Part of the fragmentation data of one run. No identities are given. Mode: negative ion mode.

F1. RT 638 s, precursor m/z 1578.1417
(140.0113,10),
(196.0376,9),
(259.2439,7),
(283.2648,85),
(284.2682,17),
(302.1797,4),
(303.2333,100),
(304.2365,27),
(309.2805,8),
(329.2489,27),
(480.3095,10),
(766.5405,10),
(767.5418,5),
(792.5531,8)

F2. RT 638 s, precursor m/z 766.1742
(61.0009,22),
(64.0502,8),
(78.9579,10),
(259.2436,12),
(283.2651,76),
(303.2326,100),
(369.2653,9),
(393.4636,9),
(654.5605,9)

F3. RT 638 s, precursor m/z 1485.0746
(140.0116,9),
(196.0372,9),
(253.2180,7),
(255.2334,60),
(256.2372,13),
(281.2494,100),
(282.2534,27),
(283.2646,65),
(284.2680,17),
(302.2406,10),
(303.2331,87),
(304.2376,23),
(480.3082,8),
(716.5194,8)

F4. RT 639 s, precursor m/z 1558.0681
(140.0109,11),
(196.0377,7),
(259.2428,7),
(283.2647,79),
(284.2672,28),
(285.2695,6),
(302.2375,6),
(303.2328,100),
(304.2361,43),
(305.2401,8),
(327.2337,5),
(480.3098,7),
(766.5380,8),
(767.5420,9)

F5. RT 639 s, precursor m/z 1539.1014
(140.0105,10),
(196.0366,7),
(215.3793,27),
(260.2468,7),
(283.2639,67),
(284.2679,60),
(285.2711,27),
(286.2721,8),
(303.2330,86),
(304.2365,100),
(305.2388,41),
(306.2429,13),
(768.5438,9),
(769.5537,8)

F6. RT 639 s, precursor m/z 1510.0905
(140.0111,7),
(196.0367,7),
(255.2341,5),
(259.2426,5),
(279.2341,11),
(281.2486,100),
(283.2644,52),
(302.1887,11),
(303.2330,69),
(307.2644,15),
(480.3102,6),
(710.9744,6),
(742.5412,8),
(766.5361,11)

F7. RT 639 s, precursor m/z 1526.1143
(140.0111,9),
(196.0374,5),
(214.0472,2),
(255.2328,3),
(259.2443,8),
(281.2490,5),
(283.2644,60),
(303.2329,100),
(304.2371,6),
(480.3102,7),
(711.0423,2),
(766.5349,16),
(971.1937,2),
(1018.5635,2)

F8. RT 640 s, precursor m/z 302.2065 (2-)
(59.0126,74),
(60.9999,88),
(67.5357,40),
(69.6189,35),
(89.5211,34),
(96.0618,36),
(105.3439,36),
(153.2967,40),
(225.5572,45),
(241.1604,37),
(256.0246,63),
(257.0212,100),
(259.2429,94),
(271.6090,38)

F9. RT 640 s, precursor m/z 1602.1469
(119.9707,2),
(140.0107,5),
(178.8740,2),
(196.0378,6),
(205.1954,2),
(259.2426,8),
(283.2643,75),
(302.2363,4),
(303.2329,100),
(397.1087,2),
(480.3093,8),
(766.5363,14),
(811.9529,2),
(1140.8567,2)

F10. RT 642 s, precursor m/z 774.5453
(61.0008,29),
(78.9580,30),
(133.9636,15),
(140.0112,34),
(178.8456,15),
(196.0363,26),
(242.0973,14),
(283.2430,56),
(327.2329,100),
(464.3137,23)

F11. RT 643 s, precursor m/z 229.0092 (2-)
(229.0091,100),
(230.0122,3)

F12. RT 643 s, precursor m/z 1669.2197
(168.0426,4),
(224.0693,3),
(279.2338,2),
(283.2643,43),
(283.2997,2),
(284.2672,10),
(305.2486,100),
(306.2519,23),
(306.2894,2),
(313.1278,1),
(508.3411,4),
(712.7484,1),
(796.5880,13),
(797.5931,11)

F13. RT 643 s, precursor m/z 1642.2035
(116.3373,3),
(168.0423,5),
(224.0680,5),
(250.9357,3),
(279.2331,100),
(281.2490,3),
(283.2643,74),
(302.2343,6),
(303.2321,4),
(305.2485,91),
(508.3341,4),
(770.5723,19),
(796.5911,18),
(871.7272,4)

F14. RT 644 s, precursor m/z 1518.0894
(140.0107,7),
(196.0377,7),
(279.2330,100),
(279.2677,6),
(280.2360,10),
(283.2677,42),
(303.2326,14),
(327.2327,33),
(331.2642,14),
(446.3083,4),
(464.3169,13),
(480.3067,4),
(742.5367,6),
(774.5464,7)

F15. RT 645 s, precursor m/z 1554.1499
(140.0110,3),
(196.0379,2),
(279.2334,100),
(283.2647,40),
(284.2675,1),
(303.2336,1),
(480.3097,4),
(742.5415,11)

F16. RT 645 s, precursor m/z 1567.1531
(140.0110,5),
(196.0375,3),
(279.2333,100),
(280.2367,23),
(283.2649,44),
(284.2684,9),
(302.2379,2),
(303.2335,3),
(317.3579,1),
(415.0301,1),
(480.3071,3),
(481.3159,1),
(742.5428,8),
(743.5494,5)

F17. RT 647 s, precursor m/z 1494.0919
(140.0108,7),
(196.0374,4),
(239.2375,2),
(279.2328,100),
(283.2643,35),
(331.2644,84),
(418.2740,4),
(436.2850,8),
(711.0358,3),
(742.5393,7),
(750.5464,11)

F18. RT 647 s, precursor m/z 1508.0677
(140.0111,3),
(196.0376,3),
(279.2330,100),
(283.2642,33),
(302.2378,2),
(331.9956,1),
(480.3096,2),
(637.4738,1),
(711.0483,1),
(742.5396,13),
(1171.5708,1)

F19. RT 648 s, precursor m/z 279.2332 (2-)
(61.0021,1),
(96.9593,2),
(238.9936,1),
(258.9997,1),
(261.2233,1),
(279.2335,100)

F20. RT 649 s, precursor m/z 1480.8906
(112.0398,8),
(113.0233,8),
(116.0342,14),
(119.0340,9),
(154.0505,8),
(158.0454,29),
(202.0707,9),
(218.0654,9),
(262.0938,9),
(302.2437,11),
(306.0834,100),
(390.3705,7),
(710.5945,8),
(1480.8899,26)

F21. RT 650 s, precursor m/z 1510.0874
(140.0110,9),
(196.0380,7),
(255.2337,9),
(279.2335,100),
(279.2676,7),
(280.2393,10),
(283.2646,79),
(303.2329,56),
(334.8253,4),
(462.2994,4),
(480.3058,7),
(710.8101,5),
(742.5393,7),
(766.5463,5)

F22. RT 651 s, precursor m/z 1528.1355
(137.7662,3),
(140.0111,4),
(170.3308,2),
(220.2084,3),
(238.5385,3),
(279.2333,100),
(283.2653,34),
(303.2328,4),
(742.5394,11),
(1107.0044,4),
(1429.4541,3)

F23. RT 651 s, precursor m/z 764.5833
(61.0029,8),
(78.9579,4),
(117.8707,4),
(132.9364,4),
(137.8477,4),
(255.2332,100),
(281.2492,4),
(303.2321,6),
(466.3290,6),
(704.5596,6),
(719.1208,4)

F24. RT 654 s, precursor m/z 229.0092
(229.0091,100)

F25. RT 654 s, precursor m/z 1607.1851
(140.0109,8),
(257.1331,3),
(279.2321,7),
(283.2646,52),
(284.2676,12),
(303.2324,5),
(305.2488,100),
(306.2511,23),
(480.3098,5),
(712.4011,3),
(768.5557,7),
(769.5548,4),
(1192.5602,4),
(1391.4840,4)

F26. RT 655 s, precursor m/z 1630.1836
(140.0107,7),
(279.2321,18),
(283.2640,62),
(297.2787,5),
(303.2325,11),
(305.2487,100),
(305.3370,5),
(329.2474,5),
(436.6223,5),
(711.4587,7),
(767.5236,6),
(768.5547,8),
(1096.6525,5),
(1168.0862,5)

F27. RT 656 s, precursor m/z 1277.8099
(110.0061,11),
(110.0230,13),
(116.0330,12),
(158.0449,21),
(162.8149,11),
(218.0661,13),
(306.0826,100),
(384.4489,10),
(1277.8190,16)

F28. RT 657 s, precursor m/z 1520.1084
(140.0112,9),
(196.0381,10),
(259.2446,7),
(279.2322,6),
(283.2650,58),
(303.1955,7),
(303.2335,97),
(304.2372,7),
(305.2487,100),
(464.3151,10),
(480.3141,5),
(554.8218,5),
(750.5488,9),
(768.5593,10)

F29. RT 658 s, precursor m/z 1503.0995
(140.0109,5),
(195.8529,2),
(196.0384,4),
(259.2437,8),
(260.2471,2),
(303.2331,100),
(304.2366,26),
(446.3067,7),
(464.3152,14),
(465.3195,3),
(730.1592,2),
(750.5440,9),
(751.5453,5),
(1046.7412,3)

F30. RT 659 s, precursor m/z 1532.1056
(140.0106,3),
(196.0370,6),
(259.2428,8),
(279.2336,3),
(297.2801,26),
(303.2329,100),
(446.3029,4),
(464.3134,8),
(573.9352,2),
(711.4450,3),
(750.5433,6),
(780.5529,7),
(1120.1185,2)

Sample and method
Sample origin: Mus musculus
Acquired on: Thermo Q Exactive HF-X Orbitrap
This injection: strain: C57BL/6J; method: reversed phase C18 lipidomics, positive/negative switching; genotype: wild type; extract: water/methanol/MTBE liquid-liquid partition; material: liver; chromatography: Reversed phase; Acquity BEH C18 (100 x 2.1mm, 1.7um)
Title: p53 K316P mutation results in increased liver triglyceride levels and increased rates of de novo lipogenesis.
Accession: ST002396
